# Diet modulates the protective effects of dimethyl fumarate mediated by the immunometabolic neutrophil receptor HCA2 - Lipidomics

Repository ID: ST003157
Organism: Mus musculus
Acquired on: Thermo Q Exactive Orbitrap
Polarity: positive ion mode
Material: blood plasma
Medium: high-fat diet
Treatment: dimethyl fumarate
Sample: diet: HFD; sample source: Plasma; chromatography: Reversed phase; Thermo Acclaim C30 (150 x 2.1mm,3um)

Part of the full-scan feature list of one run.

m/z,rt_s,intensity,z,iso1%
984.935,1335,1.9e5,1,81
1349.278,1337,2.5e6,1,100
936.898,1337,2.0e6,1,61
906.887,1337,1.8e6,1,64
1979.825,1337,1.2e6,-,-
1973.872,1337,1.2e6,1,109
911.843,1337,9.1e5,1,68
1948.858,1337,9.1e5,-,-
958.919,1337,8.8e5,1,70
633.618,1337,7.9e5,1,46
2006.849,1337,7.8e5,1,141
937.858,1337,5.6e5,1,68
1001.888,1337,4.4e5,1,61
941.855,1337,4.0e5,-,-
963.873,1337,3.4e5,1,80
1988.888,1337,2.5e5,-,-
1980.837,1340,7.7e6,1,140
1975.885,1340,7.0e6,1,134
670.651,1340,4.3e6,-,-
1306.244,1340,4.1e6,-,-
675.606,1340,2.2e6,1,56
932.904,1340,1.3e6,1,70
607.604,1340,1.3e6,-,-
996.932,1340,1.2e6,1,67
880.872,1340,1.1e6,1,60
1344.246,1340,8.7e5,-,-
1348.192,1340,7.2e5,1,92
885.827,1340,6.9e5,1,64
635.635,1340,5.6e5,1,40
888.878,1340,4.5e5,-,-
893.832,1340,1.6e5,-,-
717.638,1340,1.5e5,-,-
1263.192,1343,9.2e6,1,97
946.920,1343,7.9e6,1,67
673.651,1343,2.3e6,1,50
1268.146,1343,9.3e5,-,-
950.913,1343,8.8e5,1,61
929.891,1343,7.6e5,-,-
976.930,1343,5.9e5,1,57
862.861,1343,5.8e5,1,55
1022.949,1343,5.0e5,1,69
1002.946,1343,3.1e5,1,61
1003.904,1343,2.8e5,1,63
1994.845,1343,2.2e5,1,142
867.818,1343,1.9e5,-,-
1604.493,1343,1.9e5,-,-
955.868,1343,1.6e5,-,-
931.899,1343,1.6e5,-,-
647.636,1345,6.3e6,1,48
951.876,1345,3.9e6,1,68
972.935,1345,3.8e6,1,68
977.890,1345,1.8e6,1,70
1212.995,1345,9.4e5,1,84
903.878,1345,9.0e5,1,60
316.188,1345,4.5e5,-,-
1217.950,1345,3.1e5,1,94
1578.473,1345,2.7e5,1,115
836.846,1345,2.1e5,1,65
1027.905,1345,2.0e5,1,61
925.810,1345,1.6e5,1,60
920.905,1348,8.9e6,1,64
925.860,1348,6.0e6,1,64
675.666,1348,1.0e6,1,49
621.621,1350,5.8e6,1,46
894.890,1350,3.4e6,1,64
899.845,1350,3.0e6,1,66
990.947,1351,6.1e5,1,65
1016.963,1351,3.0e5,1,72
972.883,1351,2.5e5,1,63
1042.979,1351,1.9e5,1,67
651.611,1351,1.6e5,-,-
960.938,1352,4.4e5,1,77
965.892,1352,2.7e5,1,70
1024.965,1352,1.8e5,1,73
1095.011,1352,1.7e5,1,76
995.904,1352,1.6e5,-,-
964.932,1354,6.3e5,1,62
661.651,1354,3.0e5,1,51
969.890,1354,2.0e5,1,54
986.952,1354,1.7e5,1,84
934.922,1356,6.8e5,1,66
939.878,1356,6.2e5,1,64
1331.259,1358,2.9e6,1,105
1336.212,1358,6.9e5,1,112
913.863,1358,4.7e5,1,68
635.638,1358,4.6e5,1,49
908.907,1358,4.5e5,1,71
1352.183,1358,1.7e5,1,101
957.920,1360,1.6e5,1,67
701.687,1360,1.6e5,1,57
974.954,1361,2.0e6,1,69
979.909,1362,1.3e6,1,68
1000.969,1362,4.4e5,1,73
1005.923,1362,2.6e5,1,74
978.949,1362,2.5e5,1,48
675.669,1364,1.5e6,1,48
948.885,1364,1.9e5,1,64
948.938,1365,3.3e6,1,66
953.893,1365,2.4e6,1,69
931.911,1365,3.0e5,1,68
